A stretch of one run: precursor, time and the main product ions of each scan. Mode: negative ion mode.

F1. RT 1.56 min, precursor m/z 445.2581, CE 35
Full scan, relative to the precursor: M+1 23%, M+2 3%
365.892 | 1.77 / 256.179 | 1.46 / 188.145 | 1.46 / 155.929 | 1.47 / 114.989 | 3.79 / 113.988 | 9.46 / 112.985 | 100.00 / 95.013 | 1.50 / 68.995 | 39.14

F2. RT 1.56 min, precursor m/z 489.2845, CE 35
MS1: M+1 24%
417.351 | 1.49 / 396.829 | 1.54 / 376.803 | 1.60 / 308.753 | 1.75 / 214.188 | 1.99 / 153.075 | 1.55 / 112.985 | 100.00 / 92.885 | 1.55 / 86.060 | 1.47 / 68.995 | 34.84

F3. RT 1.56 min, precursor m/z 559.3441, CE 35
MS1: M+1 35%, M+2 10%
487.129 | 2.47 / 486.736 | 3.03 / 333.828 | 2.74 / 228.127 | 2.50 / 113.988 | 6.19 / 112.985 | 100.00

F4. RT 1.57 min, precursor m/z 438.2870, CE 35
416.851 | 88.72 / 341.958 | 82.32 / 309.811 | 83.59 / 251.301 | 83.01 / 197.818 | 68.02 / 189.877 | 81.74 / 112.985 | 100.00

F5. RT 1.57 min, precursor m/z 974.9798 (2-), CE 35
1481.860 | 19.74 / 1177.888 | 18.65 / 951.464 | 19.73 / 939.693 | 19.42 / 928.473 | 45.14 / 906.969 | 45.80 / 906.463 | 57.08 / 710.631 | 20.30 / 277.573 | 16.43 / 266.654 | 15.39 / 238.310 | 15.42 / 210.469 | 13.87 / 206.382 | 16.16 / 181.040 | 14.65 / 173.409 | 100.00 / 173.400 | 23.40 / 171.178 | 15.16

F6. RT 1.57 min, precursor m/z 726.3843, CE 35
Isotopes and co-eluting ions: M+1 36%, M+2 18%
629.496 | 7.89 / 362.289 | 8.51 / 315.194 | 6.71 / 295.682 | 7.93 / 255.296 | 9.06 / 210.074 | 7.34 / 178.936 | 8.74 / 174.915 | 6.81 / 115.119 | 7.82 / 112.986 | 100.00 / 90.942 | 6.76

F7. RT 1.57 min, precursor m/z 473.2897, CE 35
453.882 | 4.18 / 399.971 | 4.14 / 348.988 | 4.87 / 313.982 | 3.94 / 140.849 | 3.50 / 112.985 | 100.00 / 68.995 | 39.28

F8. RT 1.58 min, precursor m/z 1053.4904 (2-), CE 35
1917.501 | 8.71 / 1584.276 | 6.67 / 1053.496 | 10.59 / 1012.926 | 9.70 / 1012.781 | 5.53 / 1007.482 | 9.76 / 985.012 | 10.33 / 381.230 | 6.22 / 380.859 | 6.39 / 366.185 | 6.23 / 288.964 | 5.58 / 225.223 | 5.66 / 179.182 | 4.18 / 173.408 | 100.00 / 162.732 | 4.40 / 156.761 | 5.23

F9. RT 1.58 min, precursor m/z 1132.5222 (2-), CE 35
1863.366 | 15.91 / 1199.827 | 14.17 / 1125.792 | 14.38 / 1086.526 | 17.86 / 1086.054 | 19.42 / 1064.030 | 18.86 / 1006.220 | 14.05 / 858.142 | 15.25 / 477.316 | 16.72 / 334.777 | 12.55 / 263.295 | 14.00 / 204.832 | 12.08 / 191.112 | 11.52 / 190.175 | 12.27 / 177.160 | 10.83 / 173.407 | 100.00

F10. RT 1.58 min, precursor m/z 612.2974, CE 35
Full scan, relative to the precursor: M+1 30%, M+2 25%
608.458 | 4.88 / 607.021 | 5.53 / 339.182 | 4.73 / 256.898 | 4.57 / 241.224 | 4.95 / 133.858 | 4.78 / 133.851 | 4.46 / 112.985 | 100.00 / 90.971 | 5.43

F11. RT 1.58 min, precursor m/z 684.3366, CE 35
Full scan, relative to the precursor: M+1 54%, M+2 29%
670.042 | 5.95 / 661.330 | 6.65 / 625.329 | 6.04 / 593.982 | 5.41 / 545.029 | 6.36 / 533.427 | 7.42 / 520.517 | 6.32 / 318.721 | 5.54 / 233.276 | 6.47 / 191.199 | 5.49 / 112.985 | 100.00 / 89.949 | 4.96

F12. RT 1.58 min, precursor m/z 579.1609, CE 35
482.491 | 11.42 / 456.281 | 11.00 / 306.380 | 10.86 / 249.028 | 10.39 / 213.946 | 10.04 / 212.877 | 12.30 / 175.827 | 10.36 / 118.041 | 10.02 / 112.985 | 100.00

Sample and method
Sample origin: Homo sapiens
Mass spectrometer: Obitrap ID-X Tribrid
Decomposition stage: Fresh
Method: HILIC, negative ESI, metabolomics
Clinical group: deceased body donor
Time: 2-10 days (fresh, pre-placement)
Material: tibial bone
Title: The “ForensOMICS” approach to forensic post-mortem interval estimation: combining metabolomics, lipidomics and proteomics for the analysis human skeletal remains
